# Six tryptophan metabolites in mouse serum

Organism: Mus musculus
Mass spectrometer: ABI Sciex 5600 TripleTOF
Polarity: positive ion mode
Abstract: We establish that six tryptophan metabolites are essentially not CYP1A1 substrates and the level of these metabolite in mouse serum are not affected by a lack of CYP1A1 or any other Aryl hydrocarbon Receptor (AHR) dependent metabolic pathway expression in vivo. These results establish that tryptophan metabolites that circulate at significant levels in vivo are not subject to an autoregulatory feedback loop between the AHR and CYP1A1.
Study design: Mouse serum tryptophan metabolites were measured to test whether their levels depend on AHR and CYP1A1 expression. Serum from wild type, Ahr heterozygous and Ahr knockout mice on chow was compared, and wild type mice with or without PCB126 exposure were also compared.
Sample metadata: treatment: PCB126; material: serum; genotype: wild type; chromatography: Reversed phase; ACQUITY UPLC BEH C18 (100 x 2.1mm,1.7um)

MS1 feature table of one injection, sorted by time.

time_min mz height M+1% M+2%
14.34 609.4394 2.3e3 - -
14.38 496.3390 5.2e6 40 8
14.38 991.6719 3.5e6 46 20
14.38 298.1461 3.4e3 - -
14.41 518.3221 2.3e5 28 -
14.41 494.7654 5.5e4 24 -
14.41 524.3003 3.0e4 56 -
14.41 771.9659 2.7e4 87 -
14.41 478.3299 2.4e4 28 -
14.41 515.3141 1.8e4 62 -
14.41 527.3199 1.3e4 - -
14.41 762.9788 1.2e4 93 -
14.41 770.9671 9.6e3 71 -
14.41 523.3033 9.2e3 58 -
14.41 507.3249 8.4e3 85 -
14.41 773.9705 5.3e3 - -
14.41 510.3224 5.0e3 - -
14.45 522.3562 3.9e5 30 -
14.45 399.2511 1.6e4 - -
14.45 276.6337 1.1e4 24 -
14.45 537.3074 9.7e3 52 -
14.45 297.1471 7.8e3 - -
14.45 522.7987 6.0e3 - -
14.45 534.2949 4.6e3 - -
14.45 766.4902 4.4e3 89 -
14.45 770.4687 4.4e3 - -
14.45 280.1721 3.8e3 - -
14.45 580.2950 3.3e3 - -
14.45 275.6333 3.3e3 - -
14.45 534.3547 3.1e3 - -
14.45 596.2629 2.5e3 - -
14.49 421.2330 4.7e3 - -
14.49 442.3412 4.2e3 - -
14.49 467.3228 3.8e3 - -
14.49 558.4230 3.1e3 - -
14.49 542.3902 3.0e3 - -
14.49 483.3580 2.8e3 - -
14.53 453.3068 3.6e3 - -
14.53 583.4054 3.5e3 - -
14.53 727.4811 3.3e3 - -
14.53 391.2862 2.6e3 - -
14.53 395.2657 2.4e3 - -
14.57 546.3553 5.8e4 34 -
14.57 329.1966 3.1e3 - -
14.57 431.2638 2.8e3 - -
14.57 500.3795 2.8e3 - -
14.65 544.3388 2.4e5 31 -
14.65 480.3095 9.6e4 29 6
14.65 625.4575 2.6e4 - -
14.65 540.3668 2.6e4 - -
14.65 288.6418 6.8e3 - -
14.65 548.8142 6.6e3 - -
14.65 502.2916 6.3e3 - -
14.65 554.3451 4.9e3 - -
14.65 288.1405 3.1e3 - -
14.69 522.3556 4.6e6 31 5
14.69 550.3163 4.3e4 58 -
14.69 520.7020 2.9e4 - -
14.69 541.3300 2.2e4 62 -
14.69 289.6419 1.9e4 42 -
14.69 533.3406 1.6e4 57 -
14.69 280.6555 1.4e4 31 -
14.69 549.3148 1.3e4 59 -
14.69 290.6400 8.6e3 32 -
14.69 794.5174 7.7e3 - -
14.69 805.0131 6.6e3 - -
14.69 272.6670 5.7e3 - -
14.69 547.3502 4.6e3 - -
14.69 617.2801 4.1e3 - -
14.69 539.3465 3.8e3 - -
14.69 536.3352 3.5e3 - -
14.69 339.1842 2.9e3 - -
14.69 561.3069 2.7e3 - -
14.73 572.3713 2.6e4 36 -
14.73 480.3444 2.1e4 - -
14.73 548.3725 1.5e4 - -
14.73 438.2988 6.8e3 - -
14.73 530.3225 5.3e3 - -
14.73 560.3142 5.1e3 - -
14.73 624.2857 3.8e3 52 110
14.73 641.4473 3.4e3 - -
14.73 606.3101 3.2e3 - -
14.73 628.4333 3.1e3 - -
14.73 351.2395 2.8e3 - -
14.73 409.2804 2.5e3 - -
14.77 482.3602 1.8e5 31 -
14.77 504.3426 3.4e4 27 6
14.77 597.3845 3.6e3 - -
14.77 612.3239 2.8e3 - -
14.77 586.4126 2.7e3 - -
14.81 554.1757 3.8e3 - -
14.81 555.1767 2.4e3 - -
14.85 590.3835 7.5e3 - -
14.85 371.1021 4.7e3 - -
14.85 591.3790 3.1e3 - -
14.85 559.1317 2.7e3 - -
14.85 465.2838 2.5e3 - -
14.93 580.3611 2.4e3 - -
15.01 609.3400 1.4e4 47 -
15.01 604.3840 7.3e3 45 12
